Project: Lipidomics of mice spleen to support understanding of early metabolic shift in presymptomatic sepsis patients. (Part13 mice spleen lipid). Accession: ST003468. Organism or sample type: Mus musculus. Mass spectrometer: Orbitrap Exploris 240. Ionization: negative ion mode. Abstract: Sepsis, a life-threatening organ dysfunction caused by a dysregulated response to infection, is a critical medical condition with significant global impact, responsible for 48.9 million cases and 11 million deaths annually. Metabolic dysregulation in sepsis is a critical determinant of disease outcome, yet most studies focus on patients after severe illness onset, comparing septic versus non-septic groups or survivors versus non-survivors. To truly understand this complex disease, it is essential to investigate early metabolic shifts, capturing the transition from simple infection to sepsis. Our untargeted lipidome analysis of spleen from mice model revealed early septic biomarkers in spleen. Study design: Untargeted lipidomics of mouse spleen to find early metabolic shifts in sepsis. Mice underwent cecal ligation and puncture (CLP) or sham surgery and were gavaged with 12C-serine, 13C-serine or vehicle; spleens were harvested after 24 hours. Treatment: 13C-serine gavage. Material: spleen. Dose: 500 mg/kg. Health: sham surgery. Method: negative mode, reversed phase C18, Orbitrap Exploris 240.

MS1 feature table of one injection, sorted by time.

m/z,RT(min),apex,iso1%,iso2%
327.993,0.86,3.1e5,-,-
346.054,0.86,2.2e5,-,-
338.022,0.86,1.8e5,-,-
477.964,0.87,1.3e6,39,50
311.169,0.88,1.5e6,17,6
652.062,0.88,1.3e6,53,32
299.026,0.88,1.2e6,18,15
623.109,0.88,6.1e5,-,-
642.033,0.88,4.9e5,-,-
568.128,0.88,4.0e5,-,-
643.034,0.88,3.3e5,-,-
644.031,0.88,3.3e5,-,-
480.962,0.88,2.5e5,-,-
421.226,0.88,2.1e5,-,-
279.197,0.88,2.1e5,-,-
335.223,0.88,1.7e5,-,-
441.937,0.89,9.0e5,21,-
313.078,0.89,8.8e5,23,19
445.976,0.89,7.5e5,26,-
470.978,0.89,6.7e5,36,23
497.954,0.89,6.7e5,35,62
451.966,0.89,6.6e5,24,-
606.057,0.89,6.2e5,45,-
507.983,0.89,5.9e5,37,25
396.001,0.89,5.5e5,29,16
473.054,0.89,5.1e5,35,-
479.029,0.89,4.9e5,26,21
456.005,0.89,4.1e5,34,-
651.122,0.89,3.7e5,52,-
401.052,0.89,3.6e5,-,-
697.127,0.89,2.9e5,-,-
678.080,0.89,2.6e5,-,-
403.048,0.89,2.6e5,-,-
716.052,0.89,2.5e5,-,-
497.034,0.89,2.5e5,-,-
756.074,0.89,2.4e5,-,-
433.043,0.89,2.1e5,-,-
472.056,0.89,2.0e5,-,-
291.200,0.89,1.8e5,-,-
388.155,0.90,1.1e6,27,-
